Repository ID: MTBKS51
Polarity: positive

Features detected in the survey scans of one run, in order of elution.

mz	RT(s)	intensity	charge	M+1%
605.564	941	1.5e2	-	-
646.610	941	1.3e2	-	-
463.390	941	9.2e1	-	-
631.581	941	9.1e1	-	-
678.673	941	7.9e1	-	-
554.444	941	7.7e1	-	-
712.643	941	6.3e1	-	-
655.569	941	6.1e1	-	-
432.347	941	4.8e1	-	-
714.670	941	4.0e1	-	-
622.613	942	1.5e2	-	-
454.431	942	1.5e2	-	-
601.531	942	1.3e2	-	-
599.517	942	1.1e2	-	-
485.486	942	9.6e1	-	-
540.422	942	7.9e1	-	-
411.360	942	7.5e1	-	-
694.651	942	6.1e1	-	-
638.634	942	1.1e2	-	-
640.560	942	8.2e1	-	-
471.470	942	6.8e1	-	-
313.234	942	4.9e1	-	-
688.512	942	4.7e1	-	-
623.616	943	1.1e2	-	-
437.372	943	9.7e1	-	-
473.362	943	8.1e1	-	-
486.394	943	7.6e1	-	-
555.455	943	6.5e1	-	-
570.586	943	5.5e1	-	-
457.449	943	4.4e1	-	-
619.580	943	1.2e2	-	-
617.565	943	1.2e2	-	-
633.598	943	1.1e2	-	-
597.599	943	7.2e1	-	-
434.366	943	7.2e1	-	-
469.357	943	6.1e1	-	-
458.462	943	5.0e1	-	-
696.614	944	5.5e1	-	-
678.247	944	4.5e1	-	-
575.388	944	4.5e1	-	-
286.912	944	4.3e1	-	-
424.371	944	1.5e2	-	-
465.404	944	1.4e2	-	-
513.513	944	1.2e2	-	-
498.387	944	1.1e2	-	-
455.422	944	8.9e1	-	-
408.356	944	8.0e1	-	-
686.632	944	7.7e1	-	-
394.337	944	7.0e1	-	-
441.347	944	6.8e1	-	-
377.301	944	5.4e1	-	-
713.625	944	5.1e1	-	-
273.167	944	4.9e1	-	-
444.452	944	4.1e1	-	-
497.369	944	3.9e1	-	-
527.528	945	1.4e2	-	-
545.469	945	1.4e2	-	-
462.399	945	1.1e2	-	-
664.644	945	1.1e2	-	-
489.410	945	9.7e1	-	-
659.608	945	7.4e1	-	-
661.632	945	6.7e1	-	-
666.676	945	6.5e1	-	-
611.514	945	6.5e1	-	-
689.653	945	6.5e1	-	-
669.578	945	5.5e1	-	-
691.680	945	4.8e1	-	-
717.557	945	4.3e1	-	-
505.446	945	1.4e2	-	-
654.593	945	1.0e2	-	-
635.611	945	9.9e1	-	-
243.888	945	9.8e1	-	-
568.461	945	8.9e1	-	-
542.555	945	7.9e1	-	-
398.367	945	4.4e1	-	-
656.568	946	1.4e2	-	-
436.383	946	1.1e2	-	-
555.561	946	1.1e2	-	-
421.345	946	8.6e1	-	-
698.613	946	8.3e1	-	-
407.329	946	5.4e1	-	-
678.235	946	4.1e1	-	-
381.318	946	3.6e1	-	-
587.518	946	1.5e2	-	-
559.490	946	1.4e2	-	-
505.438	946	1.3e2	-	-
626.551	946	1.3e2	-	-
514.518	946	9.4e1	-	-
500.504	946	8.8e1	-	-
690.661	946	8.6e1	-	-
141.961	946	8.1e1	-	-
391.282	946	7.9e1	-	-
669.582	946	6.1e1	-	-
469.352	946	5.8e1	-	-
414.402	946	4.2e1	-	-
451.390	947	1.1e2	-	-
503.426	947	1.1e2	-	-
448.379	947	1.0e2	-	-
401.285	947	9.9e1	-	-
527.421	947	9.3e1	-	-
688.649	947	9.1e1	-	-
556.570	947	8.5e1	-	-
515.420	947	8.4e1	-	-
569.573	947	8.1e1	-	-
338.340	947	8.0e1	-	-
582.473	947	7.7e1	-	-
473.368	947	7.6e1	-	-
692.685	947	7.6e1	-	-
499.397	947	7.3e1	-	-
412.379	947	7.1e1	-	-
641.567	947	6.6e1	-	-
375.268	947	4.2e1	-	-
834.582	947	3.4e1	-	-
615.546	947	1.3e2	-	-
621.599	947	1.2e2	-	-
182.969	947	1.2e2	-	-
702.522	947	1.2e2	1	56
543.452	947	1.2e2	-	-
658.609	947	1.1e2	-	-
477.411	947	1.1e2	-	-
514.424	947	1.1e2	-	-
349.281	947	4.9e1	-	-
511.374	947	3.4e1	-	-
609.599	948	1.1e2	-	-
627.545	948	9.4e1	-	-
500.408	948	9.0e1	-	-
446.353	948	6.9e1	-	-
696.626	948	6.6e1	-	-
419.337	948	5.6e1	-	-
382.336	948	4.6e1	-	-
494.814	948	4.1e1	-	-
529.426	948	1.4e2	-	-
476.413	948	1.4e2	-	-
423.353	948	1.3e2	-	-
660.619	948	1.3e2	-	-
456.444	948	1.2e2	-	-
585.503	948	1.1e2	-	-
442.427	948	8.9e1	-	-
514.531	948	7.5e1	-	-
659.506	948	7.0e1	-	-
409.922	948	5.3e1	-	-
642.567	949	1.5e2	-	-
406.925	949	1.5e2	-	-
605.561	949	1.4e2	-	-
617.570	949	1.3e2	-	-
437.368	949	9.4e1	-	-
513.405	949	8.2e1	-	-
693.608	949	7.0e1	-	-
102.086	949	4.9e1	-	-
336.286	949	4.7e1	-	-
405.320	949	3.8e1	-	-
545.474	949	1.5e2	-	-
601.524	949	1.5e2	-	-
650.634	949	1.4e2	1	45
449.376	949	1.1e2	-	-
422.366	949	1.0e2	-	-
475.397	949	9.9e1	-	-
410.921	949	9.2e1	-	-
668.598	949	9.2e1	-	-
542.552	949	9.0e1	-	-
682.613	949	8.0e1	-	-
391.290	949	8.0e1	-	-
458.358	949	5.6e1	-	-
920.695	949	5.5e1	-	-
747.543	949	5.0e1	-	-
458.466	949	4.7e1	-	-
351.271	949	4.6e1	-	-
732.577	949	3.7e1	-	-
454.363	950	9.9e1	-	-
647.605	950	9.5e1	-	-
486.397	950	8.3e1	-	-
554.438	950	7.6e1	-	-
471.463	950	6.7e1	-	-
409.354	950	6.6e1	-	-
790.565	950	5.3e1	-	-
406.336	950	5.1e1	-	-
708.612	950	4.7e1	-	-
418.335	950	3.7e1	-	-
674.641	950	9.9e1	-	-
649.618	950	9.2e1	-	-
611.507	950	6.8e1	-	-
790.582	950	5.9e1	-	-
624.627	951	1.4e2	-	-
498.392	951	1.1e2	-	-
514.525	951	1.0e2	-	-
474.395	951	1.0e2	-	-
501.409	951	9.4e1	-	-
663.631	951	8.1e1	-	-
457.348	951	6.5e1	-	-
472.371	951	6.2e1	-	-
660.472	951	4.6e1	-	-
659.620	951	4.6e1	-	-
730.693	951	3.5e1	-	-
607.583	951	1.5e2	-	-
635.604	951	1.2e2	-	-
473.363	951	8.3e1	-	-
380.325	951	8.0e1	-	-
661.607	951	7.7e1	-	-
499.389	951	7.4e1	-	-
716.541	951	5.5e1	-	-
414.394	951	4.6e1	-	-
658.499	952	1.3e2	-	-
690.662	952	8.9e1	-	-
363.271	952	8.9e1	-	-
419.328	952	6.3e1	-	-
704.516	952	4.5e1	-	-
336.293	952	4.3e1	-	-
642.559	952	1.6e2	-	-
483.455	952	1.4e2	-	-
436.375	952	1.3e2	-	-
443.330	952	9.1e1	-	-
442.424	952	8.1e1	-	-
624.534	952	7.8e1	-	-
429.313	952	5.5e1	-	-
678.247	952	4.1e1	-	-
541.540	953	1.6e2	-	-
626.554	953	1.4e2	-	-
450.397	953	1.3e2	-	-
447.358	953	1.1e2	-	-
688.644	953	8.3e1	-	-
434.365	953	8.0e1	-	-
597.604	953	7.9e1	-	-
426.400	953	7.1e1	-	-
679.668	953	6.8e1	-	-
575.398	953	5.0e1	-	-
718.703	953	4.4e1	-	-
644.598	953	1.6e2	-	-
571.464	953	1.4e2	-	-
609.593	953	1.3e2	-	-
670.604	953	1.1e2	-	-
421.351	953	9.7e1	-	-
469.448	953	9.7e1	-	-
460.380	953	8.8e1	-	-
596.496	953	8.5e1	-	-
696.616	953	8.4e1	-	-
699.599	953	7.0e1	-	-
675.648	953	6.3e1	-	-
710.618	953	6.2e1	-	-
625.519	953	6.0e1	-	-
747.554	953	5.2e1	-	-
397.209	953	5.0e1	-	-
245.884	953	4.7e1	-	-
662.637	954	1.4e2	-	-
557.462	954	1.2e2	-	-
437.374	954	1.1e2	-	-
182.966	954	1.0e2	-	-
433.345	954	9.9e1	-	-
654.579	954	9.8e1	-	-
643.555	954	9.4e1	-	-
443.332	954	8.7e1	-	-
446.356	954	7.9e1	-	-
397.336	954	6.8e1	-	-
457.452	954	3.8e1	-	-
381.322	954	3.7e1	-	-
445.324	954	1.4e2	-	-
483.461	954	1.2e2	-	-
436.378	954	1.1e2	-	-
599.513	954	1.0e2	-	-
357.258	954	9.5e1	-	-
627.547	954	8.4e1	-	-
499.394	954	8.1e1	-	-
420.353	954	5.6e1	-	-
371.270	954	4.4e1	-	-
341.279	954	4.4e1	-	-
587.518	955	1.4e2	-	-
660.627	955	1.4e2	-	-
489.407	955	1.0e2	-	-
468.364	955	7.4e1	-	-
716.671	955	5.8e1	-	-
383.320	955	5.1e1	-	-
494.803	955	3.4e1	-	-
479.429	955	1.3e2	-	-
631.575	955	1.1e2	-	-
645.592	955	1.0e2	-	-
541.443	955	6.5e1	-	-
553.407	955	6.4e1	-	-
533.364	955	6.0e1	-	-
471.464	955	5.5e1	-	-
724.657	955	4.5e1	-	-
454.428	956	1.4e2	-	-
488.409	956	1.1e2	-	-
621.602	956	1.1e2	-	-
690.679	956	7.8e1	-	-
699.586	956	6.4e1	-	-
640.578	956	1.3e2	-	-
583.587	956	9.1e1	-	-
411.354	956	8.9e1	-	-
651.634	956	8.5e1	-	-
703.535	956	7.4e1	-	-
471.359	956	6.8e1	-	-
661.634	956	6.6e1	-	-
659.615	956	6.6e1	-	-
432.348	956	5.1e1	-	-
313.230	956	4.3e1	-	-
351.264	956	4.2e1	-	-
418.337	956	3.3e1	-	-
505.441	957	1.5e2	-	-
435.360	957	1.1e2	-	-
686.623	957	8.1e1	-	-
659.499	957	6.4e1	-	-
407.333	957	5.9e1	-	-
611.621	957	5.9e1	-	-
395.215	957	5.2e1	-	-
402.291	957	4.6e1	-	-
633.590	957	1.0e2	-	-
380.326	957	8.0e1	-	-
569.465	957	7.9e1	-	-
485.483	957	7.4e1	-	-
710.647	957	5.5e1	-	-
398.367	957	5.4e1	-	-
444.344	957	5.1e1	-	-
665.668	957	5.1e1	-	-
395.342	957	3.8e1	-	-
442.336	957	3.7e1	-	-
621.591	958	1.2e2	-	-
670.584	958	1.2e2	-	-
527.426	958	9.8e1	-	-
459.347	958	9.1e1	-	-
708.680	958	5.7e1	-	-
375.266	958	3.7e1	-	-
396.332	958	1.4e2	-	-
658.610	958	1.3e2	-	-
559.492	958	1.3e2	-	-
698.608	958	9.1e1	-	-
597.490	958	7.6e1	-	-
625.625	958	7.3e1	-	-
472.476	958	5.8e1	-	-
113.017	958	5.6e1	-	-
744.568	958	4.8e1	-	-
341.276	958	4.3e1	-	-
416.308	958	3.5e1	-	-
635.611	959	1.1e2	-	-
366.314	959	1.0e2	-	-
146.984	959	8.3e1	-	-
702.673	959	6.6e1	-	-
382.335	959	4.2e1	-	-
457.445	959	3.6e1	-	-
573.502	959	1.5e2	-	-
450.395	959	1.3e2	-	-
609.600	959	1.2e2	-	-
672.619	959	1.1e2	-	-
475.390	959	1.1e2	-	-
422.363	959	1.0e2	-	-
557.459	959	1.0e2	-	-
377.299	959	7.6e1	-	-
486.493	959	6.8e1	-	-
412.379	959	6.6e1	-	-
726.636	959	6.0e1	-	-
678.234	959	4.0e1	-	-
493.442	960	1.6e2	-	-
543.445	960	1.2e2	-	-
613.518	960	1.0e2	-	-
467.431	960	9.8e1	-	-
439.388	960	9.4e1	-	-
399.302	960	8.4e1	-	-
313.238	960	5.9e1	-	-
282.281	960	5.4e1	-	-
395.220	960	4.8e1	-	-
453.405	960	1.3e2	-	-
629.557	960	1.2e2	-	-
704.682	960	7.0e1	-	-
686.505	960	6.9e1	-	-
455.433	960	6.9e1	-	-
141.961	960	5.0e1	-	-
610.174	960	4.2e1	-	-
681.431	960	4.0e1	-	-
644.589	961	1.6e2	-	-
610.615	961	1.4e2	1	44
640.564	961	1.2e2	-	-
182.969	961	1.0e2	-	-
458.355	961	5.1e1	-	-
691.672	961	5.1e1	-	-
431.325	961	4.6e1	-	-
751.500	961	4.1e1	-	-
921.694	961	4.1e1	-	-
601.536	961	1.4e2	-	-
519.461	961	1.4e2	-	-
684.592	961	1.3e2	-	-
623.614	961	1.2e2	-	-
633.587	961	1.2e2	-	-
489.410	961	1.1e2	-	-
657.578	961	9.6e1	-	-
668.605	961	8.4e1	-	-
434.364	961	8.2e1	-	-
584.600	961	6.1e1	-	-
397.333	961	6.0e1	-	-
834.579	961	4.6e1	-	-
703.675	961	3.7e1	-	-
683.613	961	3.5e1	-	-
408.928	961	3.4e1	-	-
497.475	962	1.5e2	-	-
571.473	962	1.5e2	-	-
660.621	962	1.4e2	1	56
585.505	962	1.2e2	-	-
633.599	962	1.1e2	-	-
456.441	962	9.5e1	-	-
746.551	962	8.3e1	-	-
653.551	962	5.7e1	-	-
371.280	962	5.6e1	-	-
728.664	962	5.5e1	-	-
